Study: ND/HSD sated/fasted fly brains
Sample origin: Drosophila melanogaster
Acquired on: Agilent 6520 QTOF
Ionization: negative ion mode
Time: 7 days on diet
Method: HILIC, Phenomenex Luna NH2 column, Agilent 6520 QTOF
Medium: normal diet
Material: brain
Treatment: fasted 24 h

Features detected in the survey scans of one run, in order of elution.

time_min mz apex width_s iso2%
21.65 371.973 1.5e3 17 -
21.65 416.099 9.2e2 16 -
21.65 71.033 6.6e2 14 -
21.66 205.035 1.4e3 11 -
21.66 214.916 1.2e3 7 -
21.66 303.014 1.1e3 15 -
21.66 253.021 8.1e2 7 -
21.68 111.009 1.5e3 14 -
21.68 302.014 1.3e3 14 -
21.68 152.045 1.2e3 17 -
21.70 90.019 1.3e3 13 -
21.70 89.044 1.1e3 12 -
21.70 374.970 8.2e2 18 -
21.70 968.001 6.6e2 23 -
21.71 431.111 1.4e3 14 -
21.71 150.936 1.4e3 30 -
21.71 293.998 7.2e2 20 -
21.71 533.944 7.0e2 21 -
21.71 283.264 7.0e2 35 -
21.73 535.941 7.3e2 16 -
21.73 740.188 7.1e2 7 -
21.75 248.971 6.5e2 15 -
21.76 184.986 1.1e3 20 -
21.76 212.912 1.0e3 15 -
21.76 416.868 8.3e2 6 -
21.76 254.960 8.1e2 7 -
21.78 176.980 9.8e2 33 -
21.78 371.869 7.4e2 18 -
21.78 235.920 6.8e2 14 -
21.78 196.934 6.4e2 7 -
21.80 176.932 1.5e3 30 -
21.80 596.802 7.1e2 8 -
21.81 138.938 1.5e3 116 -
21.81 260.919 1.2e3 24 -
21.83 198.956 1.1e3 19 -
21.85 233.043 6.9e2 12 -
21.86 957.964 1.3e3 17 -
21.86 560.807 6.8e2 20 -
21.88 176.045 9.7e2 48 -
21.90 186.974 1.0e3 6 -
21.90 450.946 6.8e2 14 -
21.91 171.140 6.6e2 21 -
21.91 276.878 6.2e2 16 -
21.93 330.899 1.2e3 8 -
21.93 121.129 1.0e3 9 -
21.93 499.842 8.3e2 37 -
21.93 379.908 7.0e2 53 -
21.95 413.878 8.8e2 20 -
21.98 276.883 6.5e2 7 -
21.98 364.976 6.4e2 6 -
22.00 441.872 1.2e3 51 -
22.00 343.996 8.8e2 18 -
22.00 596.811 7.2e2 6 -
22.00 554.815 7.2e2 43 -
22.03 186.980 1.1e3 7 -
22.03 639.784 7.2e2 41 -
22.05 413.863 9.4e2 8 -
22.05 306.077 8.5e2 14 -
22.06 288.909 1.7e3 17 -
22.06 272.881 1.5e3 36 -
22.06 390.867 8.3e2 20 -
22.08 682.791 9.5e2 30 -
22.09 596.821 7.7e2 6 -
22.09 371.866 7.7e2 13 -
22.11 114.926 1.2e3 74 -
22.11 134.972 1.1e3 36 -
22.11 121.130 1.1e3 86 -
22.11 287.912 1.0e3 33 -
22.13 233.042 7.8e2 9 -
22.13 176.980 7.5e2 13 -
22.13 637.790 6.8e2 19 -
22.14 260.917 1.1e3 5 -
22.14 560.804 7.3e2 8 -
22.14 480.883 6.3e2 7 -
22.16 383.900 8.1e2 9 -
22.16 339.892 8.1e2 6 -
22.18 419.920 1.1e3 11 -
22.19 186.977 1.4e3 10 -
22.21 372.970 1.2e3 22 -
22.21 557.867 9.6e2 8 -
22.21 254.957 9.0e2 42 -
22.21 497.897 9.0e2 11 -
22.21 253.021 6.7e2 16 -
22.23 339.896 7.7e2 47 -
22.23 403.910 6.2e2 13 -
22.24 354.858 8.0e2 19 -
22.24 379.911 7.0e2 7 -
22.24 171.138 6.3e2 21 -
22.26 1030.009 8.7e2 14 -
22.26 94.981 8.4e2 72 -
22.28 577.827 1.4e3 13 -
22.28 233.047 8.2e2 5 -
22.29 276.931 8.6e2 10 -
22.29 682.784 6.9e2 5 -
22.29 478.837 6.7e2 32 -
22.31 314.893 1.1e3 15 -
22.31 198.958 8.2e2 14 -
22.33 176.979 8.5e2 18 -
22.34 343.993 1.2e3 12 -
22.34 329.030 6.7e2 38 -
22.34 332.878 6.4e2 16 -
22.36 595.788 7.6e2 14 -
22.36 216.917 6.3e2 28 -
22.38 176.931 1.3e3 32 -
22.38 332.892 7.1e2 15 -
22.39 390.866 1.3e3 39 -
22.39 260.920 1.2e3 25 -
22.39 272.880 1.1e3 8 -
22.39 392.859 7.0e2 7 -
22.39 276.881 6.4e2 25 -
22.41 622.821 7.6e2 54 -
22.46 499.845 9.3e2 13 -
22.46 152.932 6.9e2 17 -
22.46 295.884 6.4e2 32 -
22.48 134.973 8.9e2 44 -
22.48 596.800 8.7e2 17 -
22.49 380.905 1.6e3 92 -
22.51 311.903 1.2e3 38 -
22.53 98.953 1.3e3 18 -
22.54 198.953 1.2e3 28 -
22.54 364.890 1.0e3 75 -
22.58 285.100 6.6e2 16 -
22.59 306.076 9.4e2 35 -
22.63 354.855 1.3e3 32 -
22.63 501.840 9.3e2 12 -
22.64 430.834 1.9e3 72 -
22.64 416.869 1.4e3 28 -
22.64 198.955 1.1e3 8 -
22.66 212.912 1.3e3 82 -
22.66 196.906 1.2e3 34 -
22.66 291.082 1.2e3 7 -
22.66 208.070 7.9e2 31 -
22.66 313.896 7.3e2 15 -
22.66 491.806 6.4e2 6 -
22.66 276.881 6.3e2 17 -
22.68 254.907 1.6e3 98 -
22.68 329.031 6.6e2 26 -
22.69 1002.922 1.5e3 25 -
22.69 330.903 1.5e3 56 -
22.69 596.818 1.1e3 14 -
22.69 596.991 9.6e2 8 -
22.69 436.057 8.1e2 7 -
22.69 165.135 7.1e2 89 -
22.69 838.742 6.4e2 45 -
22.71 176.930 1.3e3 7 -
22.71 478.993 8.6e2 11 -
22.71 152.934 7.9e2 25 -
22.71 518.025 7.4e2 10 -
22.73 463.021 9.6e2 12 -
22.73 499.845 9.5e2 14 -
22.74 427.024 1.6e3 12 -
22.74 519.019 1.5e3 12 -
22.74 235.919 7.6e2 27 -
22.74 439.035 7.6e2 12 -
22.74 759.770 7.4e2 22 -
22.74 408.875 6.5e2 13 -
22.76 503.998 1.2e3 11 -
22.76 372.972 9.9e2 19 -
22.76 452.829 7.0e2 16 -
22.76 463.980 6.8e2 11 -
22.76 716.754 6.6e2 20 -
22.78 176.977 8.3e2 14 -
22.79 291.086 1.1e3 11 -
22.79 516.817 6.7e2 13 -
22.79 658.794 6.6e2 11 -
22.79 1034.991 6.6e2 84 -
22.81 490.801 1.3e3 39 -
22.84 430.832 1.8e3 17 -
22.84 314.890 1.0e3 8 -
22.84 595.791 8.1e2 15 -
22.86 287.911 7.3e2 23 -
22.86 621.815 7.2e2 7 -
22.86 354.956 7.1e2 49 -
22.86 551.815 7.0e2 13 -
22.86 211.918 6.5e2 34 -
22.89 374.855 1.4e3 65 -
22.89 596.812 1.2e3 20 -
22.91 272.881 1.2e3 20 -
22.91 198.953 9.5e2 9 -
22.93 276.931 7.5e2 23 -
22.93 983.994 7.4e2 30 -
22.94 456.962 9.3e2 47 -
22.94 150.937 8.9e2 28 -
22.94 313.901 8.0e2 18 -
22.96 255.234 1.1e3 120 -
22.96 330.847 9.0e2 22 -
22.96 198.999 6.6e2 26 -
22.98 413.824 1.2e3 11 -
22.98 658.788 1.0e3 45 -
22.98 301.014 8.7e2 17 -
22.98 426.022 6.5e2 11 -
22.99 761.765 7.1e2 57 -
22.99 337.061 6.3e2 10 -
23.01 314.887 1.2e3 11 -
23.01 655.797 8.9e2 15 -
23.01 276.881 6.8e2 14 -
23.03 354.856 1.3e3 40 -
23.03 550.768 7.6e2 36 -
23.04 253.020 9.1e2 57 -
23.04 681.796 6.9e2 11 -
23.06 291.087 8.3e2 15 -
23.06 516.808 8.0e2 7 -
23.06 431.834 7.8e2 44 -
23.06 332.883 7.2e2 6 -
23.08 372.967 9.4e2 11 -
23.08 640.783 9.0e2 21 -
23.08 168.964 6.6e2 35 -
23.09 477.838 1.3e3 75 -
23.09 254.955 7.5e2 11 -
23.11 306.077 9.2e2 48 -
23.11 537.804 8.5e2 24 -
23.11 968.002 7.3e2 151 -
23.14 490.800 1.5e3 43 -
23.14 366.986 9.4e2 10 -
23.14 208.072 8.9e2 15 -
23.16 374.853 1.2e3 18 -
23.18 458.831 1.6e3 69 -
23.18 477.842 1.3e3 4 -
23.18 432.829 1.0e3 79 -
23.18 581.816 8.2e2 19 -
23.18 348.857 7.2e2 21 -
23.18 672.756 7.1e2 28 -
23.18 115.078 6.9e2 13 -
23.19 314.896 1.2e3 17 -
23.19 595.799 8.6e2 7 -
23.19 708.775 6.4e2 27 -
23.23 285.048 9.0e2 19 -
23.24 362.893 6.8e2 10 -
23.24 551.815 6.4e2 27 -
23.26 431.839 6.3e2 20 -
23.28 134.972 1.0e3 63 -
23.28 681.792 9.7e2 43 -
23.28 176.980 9.5e2 13 -
23.28 595.790 9.2e2 5 -
23.28 254.956 8.8e2 12 -
23.28 516.810 6.9e2 6 -
23.29 196.905 1.5e3 35 -
23.29 596.819 1.4e3 19 -
23.29 295.887 7.2e2 18 -
23.29 450.826 6.4e2 5 -
23.31 399.862 1.1e3 32 -
23.33 502.831 8.4e2 8 -
23.33 198.955 7.8e2 9 -
23.34 716.759 7.1e2 40 -
23.34 543.848 6.5e2 27 -
23.34 865.739 6.3e2 21 -
23.34 742.756 6.2e2 31 -
23.36 308.508 1.9e3 11 -
23.36 537.809 8.2e2 16 -
23.36 171.139 6.5e2 26 -
23.36 330.847 6.5e2 8 -
23.38 640.777 7.4e2 20 -
23.38 235.919 6.5e2 33 -
23.39 199.000 9.2e2 20 -
23.39 313.903 7.5e2 18 -
23.39 337.063 6.3e2 17 -
23.41 595.805 8.1e2 16 -
23.41 392.857 6.4e2 18 -
23.43 700.796 1.1e3 65 -
23.43 683.791 7.8e2 56 -
23.43 291.088 7.1e2 5 -
23.43 152.934 7.0e2 18 -
23.43 287.913 6.9e2 19 -
23.43 491.800 6.8e2 32 -
23.43 317.891 6.5e2 22 -
23.44 176.931 1.5e3 54 -
23.44 308.512 9.1e2 5 -
23.44 320.887 7.2e2 53 -
23.44 450.832 6.6e2 10 -
23.46 343.996 1.4e3 39 -
23.46 499.845 1.3e3 21 -
23.46 838.740 7.7e2 42 -
23.49 314.891 1.3e3 17 -
23.49 198.952 1.1e3 27 -
23.49 291.083 8.2e2 15 -
23.51 254.905 1.5e3 11 -
23.53 254.908 1.4e3 38 -
23.53 254.954 1.1e3 7 -
23.53 271.880 7.6e2 32 -
23.54 314.896 1.2e3 9 -
23.54 358.883 1.1e3 7 -
23.54 502.839 8.3e2 15 -
23.54 604.811 6.5e2 42 -
23.56 691.978 1.2e3 4 -
23.58 413.874 1.4e3 34 -
23.58 272.880 1.1e3 7 -
23.58 208.068 7.0e2 6 -
23.58 459.829 6.3e2 53 -
23.59 270.931 9.7e2 8 -
23.59 983.995 7.9e2 49 -
23.59 285.050 7.6e2 37 -
23.59 864.746 6.2e2 15 -
23.61 553.813 9.4e2 9 -
23.63 330.906 1.8e3 66 -
23.64 390.867 1.1e3 29 -
23.64 275.880 9.5e2 35 -
23.64 431.834 8.7e2 59 -
23.64 551.819 6.7e2 13 -
23.68 186.976 1.6e3 35 -
23.68 490.803 1.1e3 7 -
23.68 537.806 7.5e2 19 -
23.68 340.897 6.5e2 33 -
23.69 432.831 8.6e2 31 -
23.69 313.900 8.2e2 18 -
23.69 838.745 6.9e2 34 -
23.69 175.954 6.6e2 31 -
23.69 287.911 6.4e2 12 -
23.71 254.960 1.0e3 7 -
23.71 276.930 8.2e2 22 -
23.71 597.821 7.8e2 63 -
23.73 554.815 1.0e3 116 -
23.73 581.813 8.5e2 21 -
23.73 598.816 6.8e2 9 -
23.73 287.918 6.4e2 10 -
23.74 339.896 1.1e3 80 -
23.74 233.045 7.6e2 7 -
23.74 208.069 7.3e2 14 -
23.74 283.264 6.4e2 19 -
23.76 196.907 1.4e3 47 -
23.76 553.817 1.2e3 108 -
23.78 314.891 1.1e3 20 -
23.78 699.788 7.2e2 24 -
23.81 442.017 1.4e3 13 -
23.81 276.880 9.4e2 39 -
23.81 364.886 9.0e2 10 -
23.81 373.860 7.5e2 71 -
23.81 614.781 6.3e2 12 -
23.83 134.970 9.1e2 13 -
23.83 726.786 7.0e2 65 -
23.84 516.796 7.1e2 11 -
23.84 372.971 6.3e2 20 -
23.86 596.815 1.4e3 45 -
23.86 275.884 8.1e2 13 -
23.86 235.920 7.7e2 15 -
23.86 168.963 6.9e2 44 -
23.86 593.779 6.6e2 12 -
23.88 254.906 1.4e3 9 -
23.88 364.891 1.3e3 66 -
23.88 354.958 8.6e2 11 -
23.88 350.855 6.5e2 19 -
23.89 260.923 1.3e3 7 -
23.91 374.856 1.5e3 36 -
23.91 581.810 8.1e2 17 -
23.91 544.846 8.0e2 64 -
23.93 275.881 8.6e2 32 -
23.94 353.858 1.4e3 124 -
23.94 176.932 1.4e3 18 -
23.94 186.977 1.0e3 5 -
23.94 381.904 8.3e2 49 -
23.94 582.814 6.7e2 22 -
23.96 595.805 1.1e3 13 -
23.96 726.794 6.3e2 15 -
23.98 276.884 7.7e2 5 -
23.99 691.974 9.2e2 48 -
23.99 786.759 6.4e2 72 -
24.03 983.997 9.6e2 12 -
24.03 152.932 7.7e2 28 -
24.03 598.823 6.4e2 44 -
24.04 683.791 9.0e2 79 -
24.04 562.851 6.8e2 6 -
24.06 427.004 8.8e2 11 -
24.08 413.823 1.4e3 27 -
24.08 276.931 9.4e2 27 -
24.09 379.908 1.1e3 135 -
24.11 98.953 1.2e3 48 -
24.11 291.087 7.0e2 32 -
24.14 254.957 1.0e3 20 -
24.16 392.860 6.2e2 8 -
24.18 176.930 1.5e3 7 -
24.18 413.876 1.3e3 17 -
24.18 390.867 1.1e3 26 -
24.21 622.822 1.3e3 93 -
24.21 658.791 1.1e3 111 -
24.21 339.898 1.0e3 23 -
24.21 354.956 1.0e3 46 -
24.21 253.020 9.8e2 55 -
24.21 134.974 8.1e2 6 -
24.21 337.065 6.7e2 26 -
24.21 452.826 6.4e2 71 -
24.23 186.974 1.6e3 119 -
24.23 330.846 8.3e2 54 -
24.23 597.818 7.5e2 36 -
24.24 442.869 1.4e3 87 -
24.24 612.786 1.3e3 124 -
24.24 317.892 8.7e2 18 -
24.24 593.778 6.4e2 24 -
24.24 555.812 6.2e2 65 -
24.26 516.812 8.4e2 10 -
24.26 864.737 7.1e2 63 -
24.28 595.797 9.7e2 21 -
24.28 537.805 9.5e2 50 -
24.28 559.809 7.0e2 36 -
24.29 356.989 7.2e2 9 -
24.29 362.894 7.1e2 46 -
24.29 698.761 6.8e2 26 -
24.31 373.859 6.6e2 10 -
24.33 354.856 1.4e3 65 -
24.33 381.905 8.7e2 16 -
24.33 556.803 6.7e2 14 -
24.34 196.908 1.5e3 10 -
